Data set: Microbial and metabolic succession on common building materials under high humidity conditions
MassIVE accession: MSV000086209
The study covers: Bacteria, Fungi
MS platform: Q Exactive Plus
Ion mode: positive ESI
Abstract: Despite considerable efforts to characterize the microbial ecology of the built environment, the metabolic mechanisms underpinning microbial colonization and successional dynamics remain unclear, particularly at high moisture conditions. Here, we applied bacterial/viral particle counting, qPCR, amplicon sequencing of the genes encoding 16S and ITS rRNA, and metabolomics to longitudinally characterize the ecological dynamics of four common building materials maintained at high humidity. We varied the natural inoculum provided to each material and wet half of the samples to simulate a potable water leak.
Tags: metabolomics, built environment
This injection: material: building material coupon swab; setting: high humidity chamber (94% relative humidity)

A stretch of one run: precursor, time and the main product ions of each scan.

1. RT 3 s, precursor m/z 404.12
strong (>30%): 149.047 151.026 150.046
medium (5-30%): 361.242 360.240 152.026 151.043 153.023 167.058 169.037 73.048
weak (<5%): 362.242 214.140 168.058 133.015 193.782 157.192 262.329

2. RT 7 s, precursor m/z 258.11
strong (>30%): 75.028
medium (5-30%): 93.038 89.971 233.823 57.071 81.867 67.882

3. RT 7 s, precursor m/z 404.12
strong (>30%): 149.047 151.026 150.047 361.244
medium (5-30%): 152.026 360.240 151.043 167.058 362.244 169.038 153.023
weak (<5%): 113.876 133.015 278.130 256.110 72.880 73.048 109.115

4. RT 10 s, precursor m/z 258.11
strong (>30%): 75.028
medium (5-30%): 93.038 113.877 121.092 72.881 74.957 60.978

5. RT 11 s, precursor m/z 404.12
strong (>30%): 149.047 151.026 361.244 360.242
medium (5-30%): 150.047 151.043 152.026 362.242 167.058 169.037
weak (<5%): 153.023

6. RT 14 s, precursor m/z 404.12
strong (>30%): 149.047 151.026 360.241 361.243 150.047
medium (5-30%): 362.239 152.027 167.058 151.044 169.037 153.023
weak (<5%): 113.877 195.133 72.880 89.979 230.985 54.909 73.048

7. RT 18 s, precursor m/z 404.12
strong (>30%): 149.047 151.026 361.243 360.242
medium (5-30%): 150.047 152.026 151.044 362.242 167.058 153.023
weak (<5%): 168.058 169.037 136.900 73.049 98.016

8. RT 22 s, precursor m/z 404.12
strong (>30%): 149.047 151.026
medium (5-30%): 150.047 361.244 152.026 360.243 151.044 362.240
weak (<5%): 167.058 169.037 196.787 153.022 118.014 65.958 89.975 62.975

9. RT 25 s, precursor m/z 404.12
strong (>30%): 149.047 151.026 360.242
medium (5-30%): 150.047 361.244 152.026 151.044 153.023 167.058 362.239
weak (<5%): 169.037 73.048 274.834 217.129 281.182

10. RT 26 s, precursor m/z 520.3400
strong (>30%): 184.076 86.098
medium (5-30%): 125.002 104.109 60.082 73.049 149.047
weak (<5%): 75.028 71.074 185.079 223.086 98.986

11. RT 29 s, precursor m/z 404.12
strong (>30%): 149.047 151.026 361.242 360.241
medium (5-30%): 150.047 151.044 362.242 152.026 167.058 169.038
weak (<5%): 168.058 72.880 273.802 133.172 153.023 218.066 113.132 230.773

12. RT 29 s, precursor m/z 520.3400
strong (>30%): 184.076 104.109 86.098 125.002
medium (5-30%): 60.082 73.048 149.047
weak (<5%): 75.028 151.043 225.046 455.500 510.145 240.834 89.977 463.814 138.940 88.954 206.173

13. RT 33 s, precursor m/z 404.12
strong (>30%): 149.047 361.242 151.026 150.047 360.239
medium (5-30%): 151.044 362.240 152.026 167.058 153.023 169.037
weak (<5%): 89.977 169.054 283.830 168.057 103.868 160.880 154.077

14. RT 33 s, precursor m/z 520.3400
strong (>30%): 184.076 104.109 86.098
medium (5-30%): 75.028 125.002 60.082 149.047 73.048 223.085 316.845 149.970 192.920 473.426 113.876 140.087 144.971 222.088 127.976

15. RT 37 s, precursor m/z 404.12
strong (>30%): 149.047 151.026
medium (5-30%): 150.046 361.244 360.241 152.026 151.043 167.058 153.024
weak (<5%): 169.037 362.245 174.903 113.878 296.068 318.971 89.977 168.059

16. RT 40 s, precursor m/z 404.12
strong (>30%): 149.047 360.241 151.026 361.242 150.047
medium (5-30%): 362.242 151.045 152.026 167.058 153.023
weak (<5%): 113.877 313.337 236.090 303.258 146.848

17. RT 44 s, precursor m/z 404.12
strong (>30%): 149.047 151.026
medium (5-30%): 150.047 360.241 151.043 152.026 361.244 167.058 153.023 362.240
weak (<5%): 169.037 168.057 199.195 89.976

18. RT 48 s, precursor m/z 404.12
strong (>30%): 149.047 151.026 361.243 150.046
medium (5-30%): 360.241 362.242 151.044 152.026 167.058 169.037
weak (<5%): 153.023 168.059 170.038

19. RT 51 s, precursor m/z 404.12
strong (>30%): 149.047 151.026
medium (5-30%): 150.047 361.245 152.027 151.044 362.242 360.242 153.023 167.058 169.037
weak (<5%): 72.882 73.048 280.100 101.858 191.866 137.993 86.905

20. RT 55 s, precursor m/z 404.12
strong (>30%): 149.047 151.026 150.046 361.244
medium (5-30%): 360.243 151.044 152.026 167.058 362.241 153.023 113.877 169.038
weak (<5%): 354.066 51.913 72.880

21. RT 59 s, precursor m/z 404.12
strong (>30%): 149.047 151.026 360.241 361.243
medium (5-30%): 150.047 151.044 152.026 167.058 169.037 153.023 362.239
weak (<5%): 397.075 179.912 72.881 342.360 89.977 128.091 151.200

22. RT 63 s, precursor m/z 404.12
strong (>30%): 149.047 151.026 360.241 361.244
medium (5-30%): 150.046 152.027 167.058 151.044 362.244 169.037
weak (<5%): 153.023 136.838 73.082 128.996

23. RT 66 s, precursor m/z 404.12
strong (>30%): 149.047 151.026
medium (5-30%): 150.048 152.027 361.244 151.044 360.242 168.057 153.023
weak (<5%): 362.241 167.058 261.728 156.126 72.882 197.939 171.962 108.045 81.060

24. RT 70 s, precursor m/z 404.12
strong (>30%): 149.047 151.026 361.243 150.047
medium (5-30%): 360.241 151.043 152.026 167.057 362.241
weak (<5%): 169.036 113.872 318.204 82.027 166.074 102.856

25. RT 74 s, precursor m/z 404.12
strong (>30%): 149.047 151.026 150.047
medium (5-30%): 361.243 360.242 151.044 362.242 167.058 152.026 113.874
weak (<5%): 246.836 72.880 70.068

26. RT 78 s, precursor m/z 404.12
strong (>30%): 149.047 151.026
medium (5-30%): 150.048 361.245 151.044 152.026 360.244 362.245 167.058 169.037 153.023 89.058
weak (<5%): 168.058 137.089 72.880 116.089 133.850 135.030

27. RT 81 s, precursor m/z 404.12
strong (>30%): 149.047 151.026 360.240 150.047 361.241
medium (5-30%): 152.025 151.044 169.037 167.058 362.241
weak (<5%): 153.023 397.957 168.057 350.943 156.127 166.074 81.060 154.980

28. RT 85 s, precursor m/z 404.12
strong (>30%): 149.047 151.026 150.047 360.241
medium (5-30%): 361.244 151.043 152.026 167.058 362.242
weak (<5%): 153.023 169.037 73.049 89.977 273.208 351.249

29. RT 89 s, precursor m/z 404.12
strong (>30%): 149.047 151.026 361.243
medium (5-30%): 150.047 360.241 151.043 362.240 152.026 167.058 169.037 153.023
weak (<5%): 89.976 133.014 168.058 293.224 170.038

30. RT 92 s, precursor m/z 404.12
strong (>30%): 149.047 151.026
medium (5-30%): 150.047 361.244 151.044 360.242 152.026 362.241 167.058 153.024
weak (<5%): 169.038 342.383 364.902 89.974 131.157 170.064 77.017

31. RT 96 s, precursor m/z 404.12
strong (>30%): 149.047 151.026 150.046
medium (5-30%): 360.242 361.244 151.043 152.026 167.058 362.242
weak (<5%): 153.023 169.037 168.058 349.329 344.838 89.976

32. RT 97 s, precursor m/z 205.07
strong (>30%): 85.030
medium (5-30%): 60.082 86.033
weak (<5%): 113.875 109.860 145.050 113.966 80.067

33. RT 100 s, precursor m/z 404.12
strong (>30%): 149.047 151.026 360.241 361.244 150.047
medium (5-30%): 151.044 167.057 152.026 362.243 89.974 289.836
weak (<5%): 309.741 72.879 169.055 169.038

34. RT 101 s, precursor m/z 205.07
strong (>30%): 85.030
medium (5-30%): 60.082
weak (<5%): 113.873 86.033 130.853

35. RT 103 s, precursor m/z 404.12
strong (>30%): 149.047 151.026 360.242 361.241
medium (5-30%): 150.046 152.026 151.043 167.058 153.023 113.874
weak (<5%): 69.949 62.886 60.989

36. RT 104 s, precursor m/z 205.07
strong (>30%): 85.030
medium (5-30%): 60.082 86.033
weak (<5%): 145.052

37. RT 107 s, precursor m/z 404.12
strong (>30%): 149.047 151.026 150.046 361.243
medium (5-30%): 360.242 362.241 151.043 152.026
weak (<5%): 167.058 153.023 169.037 334.254 73.049 102.976 119.006 168.057 72.879 89.974

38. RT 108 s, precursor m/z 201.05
strong (>30%): 95.062 96.065 145.037 60.082 117.042
medium (5-30%): 86.994 156.144 182.095 154.100 154.135 127.026 87.046 70.067 99.031 166.037 81.102 84.885 68.984

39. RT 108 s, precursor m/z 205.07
strong (>30%): 85.030
medium (5-30%): 60.082
weak (<5%): 86.033 113.874 111.992

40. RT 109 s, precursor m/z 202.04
strong (>30%): 175.083 85.015 70.067 103.026 129.041 145.037
medium (5-30%): 117.042 99.031 131.057 184.112 86.994 71.062 88.089 144.104 87.046 100.114 68.984 135.071

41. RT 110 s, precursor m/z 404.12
strong (>30%): 149.047 151.026 150.047
medium (5-30%): 361.243 360.242 151.043 152.026 362.238 167.058 153.023
weak (<5%): 169.037 73.048 75.027 168.056

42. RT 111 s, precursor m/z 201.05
strong (>30%): 95.062 145.036 96.065 60.082 154.100 117.041 99.031
medium (5-30%): 86.994 70.067 97.069 87.046 127.026 182.095 68.984 156.143 154.136 184.111 113.874

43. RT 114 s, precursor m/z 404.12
strong (>30%): 149.047 151.026
medium (5-30%): 361.243 150.047 360.241 151.044 362.240 152.026 167.057 169.037 153.023
weak (<5%): 168.057 122.926 169.054 170.037 236.907

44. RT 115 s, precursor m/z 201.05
strong (>30%): 95.062 145.036 96.065 182.095 87.046 154.100 60.082 70.067
medium (5-30%): 99.031 86.994 117.041 97.069 154.136 61.086 127.026 156.143 68.984 83.051

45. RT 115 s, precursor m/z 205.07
strong (>30%): 85.030
medium (5-30%): 60.082 86.033
weak (<5%): 89.977 113.873

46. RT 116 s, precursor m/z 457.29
strong (>30%): 122.926 236.908
medium (5-30%): 236.083 398.248 193.110 271.712 154.848 64.018

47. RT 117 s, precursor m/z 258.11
strong (>30%): 122.926 70.067 96.046
medium (5-30%): 144.078 95.062 111.050

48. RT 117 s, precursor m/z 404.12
strong (>30%): 149.047 151.026 360.241 361.243 150.047
medium (5-30%): 151.044 122.926 152.026 362.241 167.058 169.037 153.022 236.907
weak (<5%): 168.058 251.034 73.048

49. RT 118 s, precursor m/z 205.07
strong (>30%): 85.030
medium (5-30%): 60.083
weak (<5%): 86.034 145.051 113.876

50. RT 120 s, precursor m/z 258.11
strong (>30%): 122.926 70.067
medium (5-30%): 96.046 113.876
weak (<5%): 72.880 198.125 95.062 113.020 110.073 89.978 89.973 55.005

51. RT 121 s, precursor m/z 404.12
strong (>30%): 149.047 151.026 122.926 150.046 360.240
medium (5-30%): 361.244 236.908 152.026 167.058 151.044 362.240 236.081 277.852
weak (<5%): 153.022 220.115 251.032 89.977 191.234

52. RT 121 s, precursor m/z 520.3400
strong (>30%): 284.941 122.926
medium (5-30%): 236.907 75.028
weak (<5%): 237.909 216.018 368.904 124.925 104.019 318.323 183.035 162.929 81.075

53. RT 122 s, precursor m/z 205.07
strong (>30%): 85.030
medium (5-30%): 60.082 86.033
weak (<5%): 145.052

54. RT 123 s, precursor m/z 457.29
strong (>30%): 122.926 236.907
medium (5-30%): 286.939 284.942 236.083 285.944 89.973 72.880
weak (<5%): 81.043 337.699 320.869 228.278 344.733 455.480 193.808 76.895

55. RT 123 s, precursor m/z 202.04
strong (>30%): 70.067 85.015 175.084 103.026
medium (5-30%): 116.073 184.111 145.036 129.042 71.062 144.104 88.089 117.041 87.046 158.131 86.994 100.077 100.114 142.088

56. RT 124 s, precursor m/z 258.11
strong (>30%): 122.926 70.067
medium (5-30%): 96.046 104.109 110.073 86.098 113.875 130.949 137.128

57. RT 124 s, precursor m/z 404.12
strong (>30%): 122.926 149.047 236.908 361.244 151.026 360.242
medium (5-30%): 251.033 236.083 150.047 320.870 213.176 226.850 163.856 89.976 90.067

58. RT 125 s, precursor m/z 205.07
strong (>30%): 85.030
medium (5-30%): 60.082 86.033
weak (<5%): 72.880 150.043

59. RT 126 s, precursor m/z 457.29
strong (>30%): 122.926 286.939
medium (5-30%): 236.907 236.083 287.942 288.937 285.944 288.881 290.879 284.942 455.531 89.975 72.880 215.216 113.875 178.185 338.325 94.931

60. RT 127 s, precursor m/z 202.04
strong (>30%): 70.067 116.073
medium (5-30%): 87.046 88.089 142.088 71.062 85.015 184.111 158.131 103.026 159.102 100.078 113.877 97.067 145.037 72.082 89.972 74.055

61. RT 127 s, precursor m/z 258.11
strong (>30%): 104.109
medium (5-30%): 258.113 125.002 122.926 86.098 171.065 70.067 136.943 60.082
weak (<5%): 249.163 89.975 226.801 50.003

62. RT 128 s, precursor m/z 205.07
strong (>30%): 85.030
medium (5-30%): 60.082
weak (<5%): 86.034 72.882 89.979 159.137

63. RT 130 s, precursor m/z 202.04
strong (>30%): 70.067 184.111 143.021 142.088 87.046 108.046
medium (5-30%): 98.977 116.072 96.046 86.098 101.010 107.051 100.077 72.082 58.067 88.089 143.072 97.067

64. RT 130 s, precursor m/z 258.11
strong (>30%): 104.109
medium (5-30%): 86.098 125.001 258.111 60.082
weak (<5%): 184.076 171.065 72.881

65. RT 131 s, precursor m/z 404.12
strong (>30%): 222.022
medium (5-30%): 223.975 86.098 104.109 70.067 220.109 112.052 146.071 84.082
weak (<5%): 206.049 149.047 261.932 104.994

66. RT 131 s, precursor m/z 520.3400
strong (>30%): 104.109 296.068
medium (5-30%): 70.067 86.098 84.082 105.112 72.082 72.879
weak (<5%): 129.105 221.036 406.008 84.046 103.999 66.979 61.027

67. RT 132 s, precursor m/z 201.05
strong (>30%): 70.067 98.977 182.094 154.100
medium (5-30%): 87.046 95.062 158.999 85.030 69.035 97.030 56.966 58.067 137.073 149.051 183.230 155.104 60.082
weak (<5%): 71.070

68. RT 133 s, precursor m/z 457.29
strong (>30%): 104.109 274.108
medium (5-30%): 258.113 105.112 86.098 259.116 60.082 70.067 95.062 125.002 187.039 222.022 184.066
weak (<5%): 127.034 198.126 199.131 184.092 58.067

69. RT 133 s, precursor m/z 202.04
strong (>30%): 70.067 98.977 104.109
medium (5-30%): 143.021 86.098 58.067 101.010 155.084 69.035 56.966 96.046 142.088 87.046 85.030 84.082 184.112 56.051 116.072

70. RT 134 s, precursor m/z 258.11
strong (>30%): 104.109
medium (5-30%): 125.002 86.098 258.113 60.082 184.075
weak (<5%): 98.986

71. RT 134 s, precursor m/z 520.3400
strong (>30%): 104.109
medium (5-30%): 84.046 70.067 455.506 206.048 84.082 184.067 258.112 113.875 86.098 299.181 81.036 143.889 60.082 98.976

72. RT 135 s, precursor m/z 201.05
strong (>30%): 98.977 70.067
medium (5-30%): 158.998 85.030 69.035 182.095 154.099 104.109 56.966 97.030 73.030 110.977 58.067 95.062 87.046 155.083 61.030 56.051

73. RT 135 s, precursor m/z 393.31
strong (>30%): 104.109 85.030 184.066
medium (5-30%): 236.152 60.082 86.098 84.046
weak (<5%): 105.112 347.196 69.035 70.067 67.056 84.083 72.082 136.934 341.828 185.069 130.130

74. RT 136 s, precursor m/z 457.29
strong (>30%): 104.109 274.107
medium (5-30%): 184.066 184.093 70.067 258.114 105.112 60.082 86.098 84.046 187.040
weak (<5%): 148.063 89.975 286.730 58.067 236.151 222.023 310.120
